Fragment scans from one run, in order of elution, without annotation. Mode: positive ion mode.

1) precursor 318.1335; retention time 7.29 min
mz,intensity
141.0200,100.0
143.0202,46.3
114.0109,40.6
161.0940,32.2
142.0260,30.0
143.0869,29.7
116.0061,25.8
106.0559,22.3
214.1557,17.3
128.0636,17.0
105.0437,16.6
115.0171,16.3
162.9733,16.3
244.2203,15.9

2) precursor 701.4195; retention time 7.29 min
mz,intensity
645.3611,100.0
646.3532,51.4
537.3933,46.4
586.3665,39.3
670.4557,37.9
342.2332,36.4
458.2073,36.4
157.0868,34.3
165.0917,32.2
433.7465,32.2
391.2936,31.4
387.2410,30.7
545.3558,30.7
448.2751,30.0

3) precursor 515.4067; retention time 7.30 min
mz,intensity
143.0157,100.0
115.0212,65.8
105.0032,56.1
243.1308,45.4
137.1313,43.4
202.1223,39.3
116.0199,37.3
109.8859,33.7
129.9874,30.6
144.0164,29.6
167.9269,29.6
248.1267,29.1
512.5333,28.6
175.1395,28.1

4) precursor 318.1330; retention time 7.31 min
mz,intensity
141.0217,100.0
114.0109,58.3
143.0186,20.3
161.0944,19.7
234.9931,10.6
151.1346,9.9
242.8596,9.7
121.0879,9.6
147.0783,9.6
128.0598,9.4
145.0337,9.4
178.1208,9.2
110.8562,9.1
178.0941,8.7

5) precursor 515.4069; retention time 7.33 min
mz,intensity
143.0167,100.0
115.0219,56.4
105.0009,36.6
133.0316,20.2
257.2463,19.8
513.4065,19.3
144.0214,17.2
95.0859,15.2
117.0176,12.3
89.0056,12.0
239.2355,11.5
258.2446,11.5
103.0755,10.3
101.9997,9.5

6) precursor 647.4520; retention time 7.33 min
mz,intensity
647.4556,100.0
347.1809,56.7
291.1133,27.0
441.2906,25.3
367.1379,24.0
147.1163,22.0
403.2408,22.0
236.0555,19.6
442.2948,17.6
539.2219,17.1
385.2095,16.8
117.0918,15.1
185.0098,15.1
161.1402,14.6

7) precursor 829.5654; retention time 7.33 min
mz,intensity
755.4954,100.0
756.4979,62.3
829.5662,36.2
715.4281,31.9
222.9984,27.3
716.4286,25.1
754.4984,24.2
754.4785,23.3
729.5137,20.9
537.3907,20.3
717.4452,19.0
255.1637,18.4
455.2908,18.4
827.5792,18.1

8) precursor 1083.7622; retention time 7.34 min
mz,intensity
537.3917,100.0
538.3969,35.7
539.3984,17.0
569.3622,14.9
569.4349,9.0
570.3666,6.8
363.2730,5.5
537.4763,5.4
567.2724,5.4
439.1487,5.1
364.2756,4.8
536.3740,4.4
570.4361,4.1
163.1227,3.9

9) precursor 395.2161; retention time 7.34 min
mz,intensity
170.9964,100.0
165.0221,51.5
186.9778,50.9
152.9922,48.5
155.0101,48.5
174.9895,47.9
126.9809,45.6
132.9973,41.4
114.0917,40.8
185.0098,38.5
79.9664,34.9
144.9758,34.3
128.9657,33.1
159.0122,32.0

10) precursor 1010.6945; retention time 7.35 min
mz,intensity
537.3925,100.0
496.2939,43.5
538.3946,36.4
497.2948,20.5
539.3943,9.2
498.3007,6.9
540.3849,2.7
369.2222,2.3
386.2262,1.9
205.1696,1.8
496.1198,1.8
197.9977,1.7
537.2357,1.7
539.8649,1.7

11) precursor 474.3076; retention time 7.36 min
mz,intensity
362.1858,100.0
250.0622,76.7
306.1210,56.4
472.3627,26.8
363.1890,22.3
471.3599,18.4
307.1292,18.3
251.0646,14.6
418.2544,10.9
174.0317,10.2
364.1987,8.1
168.1434,6.6
148.8503,6.5
239.9307,6.4

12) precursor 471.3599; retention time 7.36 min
mz,intensity
306.1226,100.0
362.1857,90.9
471.3642,85.1
250.0626,79.9
418.2448,16.7
250.2975,12.5
251.0662,12.0
363.1799,10.1
307.1217,9.8
469.3912,9.8
305.9770,9.4
288.1001,9.3
174.0279,9.1
131.0924,8.6

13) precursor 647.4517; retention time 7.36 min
mz,intensity
647.4559,100.0
291.1147,49.7
147.1167,44.2
173.0776,43.5
98.1058,42.2
362.1921,41.5
189.1616,38.1
245.8460,33.3
367.1408,33.3
442.3307,31.3
603.4175,31.3
173.1116,30.6
320.8706,30.6
545.3358,30.6

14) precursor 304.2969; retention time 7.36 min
mz,intensity
212.2379,100.0
191.1487,57.5
231.2033,57.5
132.0741,55.3
92.0628,54.2
131.0878,53.2
244.9605,46.8
271.0953,46.8
104.9476,45.8
91.0515,44.7
129.9531,42.6
246.0239,41.5
204.0251,40.4
248.1388,40.4

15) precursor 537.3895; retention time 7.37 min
mz,intensity
537.3921,100.0
496.2918,32.0
498.3051,4.5
497.2990,4.0
369.2074,3.9
170.0899,3.7
535.3077,3.7
362.1772,3.7
517.8455,3.6
534.3510,3.5
503.8327,3.5
511.1143,3.5
331.0725,3.4
363.7888,3.3

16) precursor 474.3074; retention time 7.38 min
mz,intensity
250.0623,100.0
306.1271,93.0
362.1877,61.6
471.3654,48.1
274.1518,45.4
472.3588,44.9
363.1847,42.7
249.1402,32.4
210.0824,27.6
364.1913,27.6
123.0478,27.0
98.0605,26.0
240.1312,26.0
472.4086,25.4

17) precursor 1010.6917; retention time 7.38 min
mz,intensity
537.3932,100.0
496.2926,35.7
538.3976,28.0
497.2859,24.1
539.3928,24.1
497.3039,18.7
133.9496,17.6
623.3072,12.4
375.1357,12.2
257.9120,11.7
498.6770,11.7
522.5621,11.4
702.6824,11.4
424.7971,11.1

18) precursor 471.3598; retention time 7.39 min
mz,intensity
471.3584,100.0
250.0600,99.0
469.3570,67.6
247.1398,50.5
373.2837,49.5
306.1219,48.6
132.0811,44.8
204.1418,44.8
362.1821,43.8
468.4715,43.8
163.0543,42.8
258.2062,41.9
320.1047,41.9
271.2364,39.0

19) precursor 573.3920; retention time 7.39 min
mz,intensity
573.3870,100.0
202.1164,28.9
534.3760,28.3
181.1027,27.7
308.2025,25.9
346.3244,25.9
168.9388,24.7
188.1174,24.1
109.0965,23.5
136.0680,23.5
156.8870,21.7
225.1186,21.7
292.1719,21.7
313.0821,20.5

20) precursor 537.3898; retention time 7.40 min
mz,intensity
537.3926,100.0
495.3503,5.6
369.2000,5.0
378.8380,4.2
534.3558,3.9
318.7921,3.7
277.0961,3.6
504.8341,3.4
371.2063,3.4
446.4598,3.4
535.1310,3.3
271.1841,3.2
287.0101,3.2
297.6991,3.2

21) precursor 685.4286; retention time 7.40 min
mz,intensity
685.4341,100.0
432.7680,6.0
537.3903,5.8
440.2072,5.7
674.1652,4.5
677.4404,4.3
674.0411,4.0
386.2774,3.8
235.0509,3.7
519.2416,3.7
175.0340,3.6
423.1947,3.5
436.2822,3.5
473.5645,3.4

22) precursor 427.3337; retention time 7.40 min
mz,intensity
159.0961,100.0
278.1307,98.1
96.0078,96.2
235.2096,96.2
201.7798,94.3
226.1172,94.3
99.0861,92.4
117.0554,84.9
181.0278,83.0
198.1183,83.0
424.3365,83.0
281.1329,81.1
162.0951,79.2
201.1583,79.2

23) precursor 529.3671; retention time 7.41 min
mz,intensity
529.3681,100.0
491.3330,12.5
120.1027,11.5
384.2342,10.8
107.9685,10.6
376.0191,10.4
496.3153,10.4
202.8727,9.8
282.1550,9.8
112.0770,9.4
141.1481,9.4
527.3003,9.2
254.8336,9.0
347.1102,8.8

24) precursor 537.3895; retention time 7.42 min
mz,intensity
537.3950,100.0
527.3558,6.5
176.9645,6.2
188.1122,5.4
325.1101,5.4
369.1984,5.3
190.2421,5.1
161.1338,4.9
161.0176,4.8
426.2285,4.8
411.6952,4.7
497.3674,4.6
426.7814,4.4
203.0345,4.3

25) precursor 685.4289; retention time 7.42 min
mz,intensity
685.4347,100.0
537.4017,4.3
647.7885,3.9
509.4380,3.6
541.9492,3.3
458.0836,3.0
255.2281,2.9
331.0477,2.9
375.7722,2.9
72.0006,2.8
446.7312,2.8
357.1349,2.7
534.4229,2.7
122.0960,2.6

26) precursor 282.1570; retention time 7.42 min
mz,intensity
226.1006,100.0
120.0573,35.9
121.0694,29.7
198.1199,26.9
65.9988,20.0
177.8658,16.9
209.0915,16.6
144.0445,16.2
129.0700,15.3
144.0790,15.3
239.1368,15.0
119.0798,14.7
195.1044,14.7
224.1405,14.7

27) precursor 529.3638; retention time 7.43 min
mz,intensity
529.3627,100.0
143.0160,39.5
526.3706,26.6
105.0065,20.7
128.9570,19.9
393.7066,18.0
250.1721,16.8
249.0306,15.6
233.7956,15.2
140.1427,14.8
491.3622,14.5
221.1321,14.1
317.9296,14.1
151.1543,13.3

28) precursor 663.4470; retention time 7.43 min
mz,intensity
495.2661,100.0
439.2016,82.2
327.0815,76.1
383.1408,63.4
496.2671,49.8
607.3882,49.8
551.3289,49.2
552.3244,43.7
440.2003,41.6
661.4430,36.0
608.3923,31.5
307.1207,26.4
403.8977,24.4
567.3776,24.4

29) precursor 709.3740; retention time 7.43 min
mz,intensity
551.3512,100.0
495.2641,74.2
707.4637,70.9
637.4251,60.2
228.8854,57.0
440.2078,55.9
352.2655,53.8
693.3496,51.6
306.9359,50.5
526.0312,48.4
532.6574,48.4
706.8260,47.3
185.0997,46.2
439.1887,46.2

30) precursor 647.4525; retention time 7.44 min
mz,intensity
647.4610,100.0
147.1129,84.4
129.9852,71.6
441.3109,55.0
235.0471,53.2
347.1780,53.2
118.0872,52.3
223.1255,50.4
581.9105,47.7
241.0702,46.8
591.3988,44.9
347.0031,43.1
91.0536,42.2
201.0908,42.2

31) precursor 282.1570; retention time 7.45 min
mz,intensity
226.0970,100.0
282.1599,80.9
107.0492,47.7
120.0542,47.3
123.0804,43.6
105.0704,41.8
183.0661,40.0
154.0631,36.8
238.1248,30.9
119.0956,29.1
227.1010,29.1
147.0808,27.3
182.0874,25.9
198.1259,25.0

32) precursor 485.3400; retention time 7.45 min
mz,intensity
485.3441,100.0
285.0883,21.5
126.0555,18.8
220.1741,17.8
227.1871,17.8
154.0629,16.1
156.9470,15.8
382.6872,15.4
482.3328,15.1
123.1009,14.8
233.1478,14.8
181.1190,14.4
337.0974,14.4
170.0148,14.1

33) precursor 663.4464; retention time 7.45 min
mz,intensity
495.2671,100.0
439.2060,83.7
496.2722,82.9
551.3249,77.1
383.1410,60.4
661.4516,47.8
607.3870,47.3
440.2093,44.5
552.3456,33.9
327.0757,31.8
663.4407,24.9
117.0943,23.3
485.3186,23.3
374.8702,21.2

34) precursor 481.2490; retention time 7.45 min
mz,intensity
481.2452,100.0
233.1478,95.4
440.2911,73.8
441.2731,72.3
275.0625,70.8
327.1913,70.8
436.4822,69.2
391.8210,67.7
386.8217,66.2
479.3737,66.2
411.3259,64.6
439.2694,61.5
151.9530,60.0
218.1851,60.0

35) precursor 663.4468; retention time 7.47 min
mz,intensity
495.2647,100.0
439.2020,80.4
383.1383,67.8
551.3264,60.8
496.2681,56.3
440.2060,37.1
552.3265,35.1
384.1432,32.6
661.4380,26.1
609.3931,24.9
247.0087,23.3
251.0415,23.3
327.0815,23.3
607.3871,23.3

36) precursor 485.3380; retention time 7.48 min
mz,intensity
260.9482,100.0
145.1008,98.3
95.0857,96.4
417.0999,91.1
473.6514,91.1
245.1478,87.5
383.2558,83.9
468.3384,83.9
128.0612,82.2
483.2977,82.2
398.1897,80.4
201.1697,78.6
483.4918,78.6
269.1298,76.8

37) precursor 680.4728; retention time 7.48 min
mz,intensity
551.3202,100.0
495.2670,89.2
607.3795,87.7
439.1970,63.1
383.1388,62.5
608.3981,59.5
511.2583,43.6
327.0764,40.5
677.4784,39.5
680.4639,37.4
440.2101,29.2
496.2616,27.7
537.4023,27.2
663.4500,26.7

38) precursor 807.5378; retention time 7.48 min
mz,intensity
807.5399,100.0
341.2137,24.2
249.2441,22.0
203.8861,21.5
226.9485,21.1
481.2448,20.6
772.4703,20.6
165.0097,19.7
281.0930,19.3
577.0135,19.3
605.4002,19.3
519.2646,17.9
290.1209,17.5
403.1705,17.5

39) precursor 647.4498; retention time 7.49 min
mz,intensity
647.4551,100.0
441.2792,45.8
147.1199,40.4
385.2339,36.0
291.1151,33.0
644.0903,29.1
347.1718,28.1
597.8819,28.1
606.3654,26.1
600.8689,25.1
185.1240,23.6
148.1205,23.2
148.1714,23.2
603.8928,23.2

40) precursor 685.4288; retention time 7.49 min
mz,intensity
685.4324,100.0
496.2673,1.8
620.7748,1.6
142.9793,1.5
649.3887,1.4
243.1538,1.3
523.6997,1.3
660.4212,1.3
573.4608,1.3
211.0816,1.3
444.1786,1.3
413.2666,1.2
446.2784,1.2
635.5656,1.2

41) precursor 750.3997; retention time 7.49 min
mz,intensity
709.3773,100.0
711.3763,46.0
710.3798,44.6
712.3810,21.2
693.3415,16.2
695.3447,13.1
694.3494,11.9
713.3846,5.7
696.3403,5.3
631.4312,4.5
655.3142,3.8
653.3151,3.8
315.0544,3.7
251.0828,3.0

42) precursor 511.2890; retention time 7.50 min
mz,intensity
511.2897,100.0
275.1154,67.6
229.1559,29.0
481.2843,23.3
147.0901,20.6
445.6900,20.2
257.1803,18.7
271.7084,18.3
469.3528,17.9
230.1482,17.2
249.1273,17.2
293.1250,17.2
407.8022,17.2
183.9583,16.0

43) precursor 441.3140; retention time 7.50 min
mz,intensity
441.3203,100.0
101.0291,33.0
364.2556,27.7
439.2425,26.7
402.3022,24.8
353.1824,24.3
273.0322,23.8
138.0906,22.3
195.0734,22.3
383.2550,22.3
195.1123,21.9
361.1662,21.9
363.1699,21.4
170.0326,20.9

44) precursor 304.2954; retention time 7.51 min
mz,intensity
302.2435,100.0
286.2153,94.6
287.2243,45.6
212.2351,34.3
272.1974,30.4
93.0604,28.9
192.1129,27.4
213.2414,27.4
109.1026,26.5
92.0551,25.0
214.1375,25.0
91.0517,22.5
155.9856,22.5
218.9938,22.5

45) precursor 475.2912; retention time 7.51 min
mz,intensity
251.0456,100.0
307.1076,45.2
363.1715,29.6
364.1672,20.9
252.0467,20.3
473.3546,14.3
309.1131,12.6
308.1074,11.4
179.0619,9.1
175.0151,8.6
250.8195,8.5
127.0516,8.2
435.2936,7.9
171.1170,7.6

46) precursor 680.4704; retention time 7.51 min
mz,intensity
495.2662,100.0
551.3285,61.8
607.3890,60.4
439.2029,48.6
552.3413,39.0
677.4619,34.6
383.1415,31.9
608.3973,30.8
496.2643,29.7
553.3401,24.7
327.0766,22.3
680.4641,22.3
440.2117,18.1
664.4374,17.6

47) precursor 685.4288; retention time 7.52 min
mz,intensity
685.4319,100.0
519.2537,2.0
683.4219,1.9
495.2513,1.6
648.2786,1.3
288.0629,1.2
553.3409,1.2
329.0727,1.1
404.4411,1.1
472.1315,1.1
328.0769,1.1
394.2154,1.1
423.2681,1.1
145.9025,1.1

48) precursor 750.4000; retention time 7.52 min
mz,intensity
709.3785,100.0
711.3772,37.7
710.3809,36.1
712.3797,20.2
693.3488,19.8
694.3545,8.3
653.3164,7.9
695.3536,5.4
655.3134,4.6
713.3848,4.5
315.0578,3.4
696.3491,3.2
521.2226,3.0
333.0635,2.6

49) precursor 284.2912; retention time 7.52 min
mz,intensity
284.2942,100.0
102.0903,24.7
130.1266,23.6
184.1066,18.2
223.1161,13.9
172.1650,13.6
174.1739,13.4
96.0896,13.1
138.8706,13.1
259.8911,12.9
151.8546,12.1
180.0889,12.1
116.1355,11.8
240.1746,11.8

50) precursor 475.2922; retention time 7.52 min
mz,intensity
251.0448,100.0
307.1061,73.9
363.1693,25.0
252.0490,22.9
308.1120,15.5
364.1758,13.4
175.0160,9.9
254.0555,9.1
124.1474,7.4
381.1796,6.7
285.7336,6.5
250.2219,6.4
250.1747,6.3
58.8908,5.9

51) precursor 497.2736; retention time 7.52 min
mz,intensity
497.2734,100.0
441.2129,46.9
442.2132,23.6
385.1451,15.6
495.3614,15.1
214.2425,14.2
318.7848,13.5
161.1006,12.3
135.0390,11.8
355.1734,11.5
415.2761,11.3
190.8736,11.1
326.1259,11.1
339.3113,10.8

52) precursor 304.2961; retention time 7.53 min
mz,intensity
302.2448,100.0
287.2245,48.7
212.2353,44.9
286.2115,43.0
91.0574,34.2
228.1297,31.6
212.1993,30.4
192.1158,28.5
262.1356,27.9
230.1514,27.2
213.2357,26.6
262.9612,26.0
270.1720,24.0
304.2958,24.0

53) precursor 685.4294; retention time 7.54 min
mz,intensity
685.4337,100.0
497.2680,2.5
519.2574,1.7
385.1548,1.5
495.2571,1.2
440.2269,1.1
520.2606,1.1
608.3872,0.9
383.1447,0.9
496.2628,0.9
683.4049,0.8
381.2947,0.8
117.0922,0.8
173.0911,0.8

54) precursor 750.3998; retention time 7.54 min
mz,intensity
709.3793,100.0
711.3782,58.6
710.3812,54.0
712.3817,22.6
693.3477,19.2
695.3422,14.6
694.3459,11.6
653.3112,5.9
631.4208,4.4
713.3834,4.2
441.2917,3.9
696.3508,3.9
655.2997,3.7
521.2166,3.7

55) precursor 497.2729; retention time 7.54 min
mz,intensity
497.2780,100.0
441.2176,58.8
495.2628,44.9
442.2250,30.7
423.6786,17.4
279.1145,17.1
385.1501,17.1
437.1230,17.1
318.7961,16.1
455.3231,15.8
213.2013,15.5
319.7848,15.5
440.1869,15.5
238.8195,14.9

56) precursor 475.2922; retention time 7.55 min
mz,intensity
251.0459,100.0
307.1092,54.2
363.1703,37.8
252.0486,22.9
401.2235,11.5
289.0890,9.4
308.1120,8.5
364.1792,6.1
345.1505,5.9
402.2220,5.7
175.0132,5.3
153.0666,4.5
233.0369,3.5
269.0615,3.3

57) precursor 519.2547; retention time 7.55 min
mz,intensity
519.2587,100.0
479.2684,53.2
480.2667,16.7
481.2734,6.2
401.2153,5.2
165.1018,4.6
154.0877,4.3
363.1695,4.3
220.7830,4.2
460.2289,4.2
390.6991,4.1
446.2586,4.1
204.8708,4.0
472.1109,3.9

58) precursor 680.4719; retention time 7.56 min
mz,intensity
495.2617,100.0
551.3216,80.4
439.2041,61.2
496.2627,51.9
607.3870,44.3
383.1378,40.8
440.2045,33.0
552.3347,28.2
608.3972,22.9
677.4842,15.9
520.8627,15.4
440.2343,14.9
678.4601,14.4
495.3188,14.1

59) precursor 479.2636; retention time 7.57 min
mz,intensity
479.2673,100.0
252.0475,27.0
251.0456,24.9
309.1200,7.6
307.1087,7.0
308.1135,6.6
253.0519,5.5
161.1320,5.1
363.0229,4.2
98.0626,3.9
132.9611,3.9
319.6566,3.9
235.0603,3.8
90.0724,3.6

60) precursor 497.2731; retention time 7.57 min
mz,intensity
441.2194,100.0
385.1507,50.0
442.2248,43.8
419.4651,32.3
121.0141,27.6
227.2562,26.6
197.1057,26.1
337.8214,26.1
331.6890,25.5
489.1233,25.0
154.9610,24.5
275.0295,23.5
329.1203,22.9
357.3756,22.9

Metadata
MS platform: maXis
Sample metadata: dose: 10 µM; run type: standard; extract: methanol
Dataset: NIH Pharmacologically Active Library
